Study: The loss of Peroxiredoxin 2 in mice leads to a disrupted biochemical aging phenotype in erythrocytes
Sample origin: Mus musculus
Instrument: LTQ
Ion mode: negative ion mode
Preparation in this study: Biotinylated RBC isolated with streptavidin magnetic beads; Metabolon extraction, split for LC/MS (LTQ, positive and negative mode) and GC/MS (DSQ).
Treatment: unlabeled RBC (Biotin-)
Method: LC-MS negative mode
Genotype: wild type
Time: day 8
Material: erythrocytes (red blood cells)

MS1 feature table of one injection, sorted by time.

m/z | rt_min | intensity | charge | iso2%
310.4 | 5.82 | 5.2e3 | - | -
655.0 | 5.82 | 4.9e3 | - | -
681.4 | 5.82 | 4.7e3 | - | -
204.3 | 5.82 | 4.3e3 | - | -
903.0 | 5.82 | 4.3e3 | - | -
725.2 | 5.82 | 3.2e3 | - | -
679.6 | 5.82 | 2.7e3 | - | -
650.7 | 5.83 | 1.3e4 | - | -
858.1 | 5.83 | 1.3e4 | - | -
778.8 | 5.83 | 8.9e3 | - | -
225.2 | 5.83 | 7.7e3 | - | -
415.1 | 5.83 | 6.6e3 | - | -
391.2 | 5.83 | 6.4e3 | - | -
370.4 | 5.83 | 6.3e3 | - | -
442.6 | 5.83 | 6.2e3 | - | -
629.5 | 5.83 | 5.9e3 | - | -
732.7 | 5.83 | 5.7e3 | - | -
505.5 | 5.83 | 5.2e3 | - | -
440.7 | 5.83 | 5.1e3 | - | -
426.6 | 5.83 | 4.8e3 | - | -
611.6 | 5.83 | 4.3e3 | - | -
412.0 | 5.83 | 3.9e3 | - | -
434.1 | 5.83 | 3.0e3 | - | -
774.8 | 5.83 | 1.6e4 | - | -
310.7 | 5.83 | 7.9e3 | - | -
342.9 | 5.83 | 7.6e3 | - | -
451.5 | 5.83 | 6.2e3 | - | -
454.9 | 5.83 | 4.8e3 | - | -
463.4 | 5.83 | 3.7e3 | - | -
390.1 | 5.83 | 3.7e3 | - | -
455.5 | 5.83 | 3.4e3 | - | -
635.8 | 5.84 | 1.4e4 | - | -
400.7 | 5.84 | 1.2e4 | - | -
666.2 | 5.84 | 1.2e4 | - | -
233.3 | 5.84 | 1.1e4 | - | -
778.3 | 5.84 | 8.9e3 | - | -
460.5 | 5.84 | 8.2e3 | - | -
418.7 | 5.84 | 6.7e3 | - | -
324.6 | 5.84 | 5.9e3 | - | -
196.2 | 5.84 | 5.8e3 | - | -
307.4 | 5.84 | 5.4e3 | - | -
681.9 | 5.84 | 4.7e3 | - | -
156.2 | 5.84 | 4.7e3 | - | -
826.0 | 5.84 | 4.4e3 | - | -
891.4 | 5.84 | 3.9e3 | - | -
919.3 | 5.84 | 3.3e3 | - | -
621.7 | 5.84 | 1.3e4 | - | -
392.5 | 5.84 | 1.1e4 | - | -
300.3 | 5.84 | 1.1e4 | - | -
448.5 | 5.84 | 1.0e4 | - | -
776.7 | 5.84 | 9.6e3 | - | -
398.6 | 5.84 | 8.8e3 | - | -
240.2 | 5.84 | 8.1e3 | - | -
651.7 | 5.84 | 7.1e3 | - | -
751.5 | 5.84 | 5.6e3 | - | -
558.5 | 5.84 | 5.1e3 | - | -
864.3 | 5.84 | 5.1e3 | - | -
289.1 | 5.84 | 3.3e3 | - | -
537.5 | 5.85 | 1.3e4 | - | -
141.2 | 5.85 | 1.0e4 | - | -
348.5 | 5.85 | 7.9e3 | - | -
722.4 | 5.85 | 7.6e3 | - | -
427.8 | 5.85 | 6.9e3 | - | -
610.6 | 5.85 | 6.7e3 | - | -
374.4 | 5.85 | 6.4e3 | - | -
803.2 | 5.85 | 6.3e3 | - | -
733.6 | 5.85 | 5.8e3 | - | -
429.0 | 5.85 | 5.5e3 | - | -
764.4 | 5.85 | 5.5e3 | - | -
668.1 | 5.85 | 4.5e3 | - | -
380.4 | 5.85 | 4.5e3 | - | -
845.6 | 5.86 | 1.5e4 | - | -
793.6 | 5.86 | 1.3e4 | - | -
178.2 | 5.86 | 1.0e4 | - | -
358.7 | 5.86 | 7.7e3 | - | -
441.3 | 5.86 | 7.6e3 | - | -
371.2 | 5.86 | 7.5e3 | - | -
563.8 | 5.86 | 7.1e3 | - | -
724.0 | 5.86 | 6.4e3 | - | -
224.2 | 5.86 | 5.9e3 | - | -
605.3 | 5.86 | 5.9e3 | - | -
340.4 | 5.86 | 5.6e3 | - | -
779.6 | 5.86 | 5.0e3 | - | -
385.7 | 5.86 | 4.7e3 | - | -
202.3 | 5.86 | 4.6e3 | - | -
910.4 | 5.86 | 2.1e3 | - | -
373.4 | 5.86 | 1.5e4 | - | -
653.4 | 5.86 | 8.5e3 | - | -
195.1 | 5.86 | 8.4e3 | - | -
402.0 | 5.86 | 6.7e3 | - | -
738.1 | 5.86 | 6.5e3 | - | -
414.6 | 5.86 | 6.1e3 | - | -
706.3 | 5.86 | 5.9e3 | - | -
906.3 | 5.86 | 4.6e3 | - | -
260.3 | 5.86 | 3.9e3 | - | -
535.1 | 5.86 | 3.6e3 | - | -
731.1 | 5.86 | 3.1e3 | - | -
608.5 | 5.86 | 2.7e3 | - | -
762.9 | 5.87 | 1.6e4 | - | -
399.1 | 5.87 | 1.6e4 | - | -
170.2 | 5.87 | 6.5e3 | - | -
452.6 | 5.87 | 6.2e3 | - | -
640.6 | 5.87 | 4.3e3 | - | -
306.4 | 5.87 | 3.3e3 | - | -
876.8 | 5.88 | 1.4e4 | - | -
792.6 | 5.88 | 1.3e4 | - | -
411.5 | 5.88 | 1.1e4 | - | -
231.2 | 5.88 | 1.1e4 | - | -
665.7 | 5.88 | 9.4e3 | - | -
400.0 | 5.88 | 8.5e3 | - | -
174.2 | 5.88 | 7.7e3 | - | -
401.1 | 5.88 | 7.1e3 | - | -
652.0 | 5.88 | 6.9e3 | - | -
292.3 | 5.88 | 6.2e3 | - | -
118.2 | 5.88 | 4.7e3 | - | -
504.5 | 5.88 | 4.0e3 | - | -
813.6 | 5.88 | 3.8e3 | - | -
908.1 | 5.88 | 3.1e3 | - | -
840.6 | 5.88 | 2.2e3 | - | -
888.6 | 5.89 | 9.5e3 | - | -
413.2 | 5.89 | 8.8e3 | - | -
636.7 | 5.89 | 7.4e3 | 1 | -
913.6 | 5.89 | 5.9e3 | - | -
870.2 | 5.89 | 5.6e3 | - | -
704.9 | 5.89 | 4.1e3 | - | -
716.4 | 5.89 | 3.7e3 | - | -
771.3 | 5.89 | 2.8e3 | - | -
327.3 | 5.89 | 1.1e4 | - | -
482.5 | 5.89 | 5.8e3 | - | -
379.4 | 5.89 | 5.0e3 | - | -
342.4 | 5.89 | 4.3e3 | - | -
674.7 | 5.89 | 3.8e3 | - | -
734.7 | 5.89 | 3.6e3 | - | -
882.6 | 5.89 | 3.3e3 | - | -
427.0 | 5.89 | 3.3e3 | - | -
571.2 | 5.89 | 2.5e3 | - | -
419.6 | 5.90 | 1.3e4 | - | -
524.6 | 5.90 | 1.3e4 | 1 | -
373.9 | 5.90 | 9.7e3 | - | -
464.4 | 5.90 | 9.4e3 | - | -
412.6 | 5.90 | 8.3e3 | - | -
690.8 | 5.90 | 6.9e3 | - | -
497.0 | 5.90 | 6.2e3 | - | -
507.7 | 5.90 | 5.3e3 | - | -
688.5 | 5.90 | 4.6e3 | - | -
596.5 | 5.90 | 4.5e3 | - | -
523.5 | 5.90 | 3.4e3 | - | -
489.0 | 5.90 | 2.4e3 | - | -
556.1 | 5.90 | 1.6e4 | 1 | 23
645.9 | 5.90 | 9.6e3 | - | -
188.3 | 5.90 | 8.2e3 | - | -
764.5 | 5.90 | 6.3e3 | - | -
612.6 | 5.90 | 3.9e3 | - | -
796.4 | 5.91 | 1.1e4 | 1 | -
481.4 | 5.91 | 9.5e3 | - | -
354.9 | 5.91 | 8.7e3 | - | -
442.4 | 5.91 | 6.6e3 | - | -
385.2 | 5.91 | 6.3e3 | - | -
540.3 | 5.91 | 6.1e3 | - | -
776.7 | 5.91 | 5.8e3 | - | -
680.0 | 5.91 | 4.9e3 | - | -
247.2 | 5.91 | 3.3e3 | - | -
835.5 | 5.92 | 1.3e4 | - | -
652.6 | 5.92 | 1.2e4 | - | -
462.5 | 5.92 | 1.2e4 | - | -
794.3 | 5.92 | 9.3e3 | - | -
336.4 | 5.92 | 7.6e3 | - | -
341.3 | 5.92 | 7.6e3 | - | -
706.9 | 5.92 | 6.8e3 | - | -
438.2 | 5.92 | 5.8e3 | - | -
349.3 | 5.92 | 4.7e3 | - | -
817.5 | 5.92 | 4.6e3 | - | -
275.2 | 5.92 | 4.4e3 | - | -
738.5 | 5.92 | 4.3e3 | - | -
429.4 | 5.92 | 4.2e3 | - | -
618.6 | 5.92 | 4.1e3 | - | -
772.6 | 5.92 | 3.9e3 | - | -
578.8 | 5.92 | 3.8e3 | - | -
416.2 | 5.92 | 3.3e3 | - | -
814.6 | 5.92 | 2.5e3 | - | -
555.9 | 5.92 | 1.3e4 | - | -
689.5 | 5.92 | 8.0e3 | - | -
226.3 | 5.92 | 5.4e3 | - | -
376.4 | 5.92 | 4.9e3 | - | -
748.8 | 5.92 | 4.1e3 | - | -
544.6 | 5.92 | 3.1e3 | - | -
182.2 | 5.93 | 1.1e4 | - | -
396.3 | 5.93 | 1.1e4 | - | -
356.2 | 5.93 | 8.2e3 | - | -
338.4 | 5.93 | 7.5e3 | - | -
440.4 | 5.93 | 6.4e3 | - | -
388.9 | 5.93 | 5.8e3 | - | -
382.6 | 5.93 | 5.3e3 | - | -
258.3 | 5.93 | 4.9e3 | - | -
682.7 | 5.93 | 3.6e3 | - | -
473.4 | 5.94 | 1.4e4 | - | -
337.4 | 5.94 | 1.0e4 | - | -
720.6 | 5.94 | 9.2e3 | - | -
819.4 | 5.94 | 7.3e3 | - | -
644.8 | 5.94 | 6.7e3 | - | -
